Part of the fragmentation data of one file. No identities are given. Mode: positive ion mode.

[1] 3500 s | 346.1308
329.1051=38
330.1492=10
346.1308=100
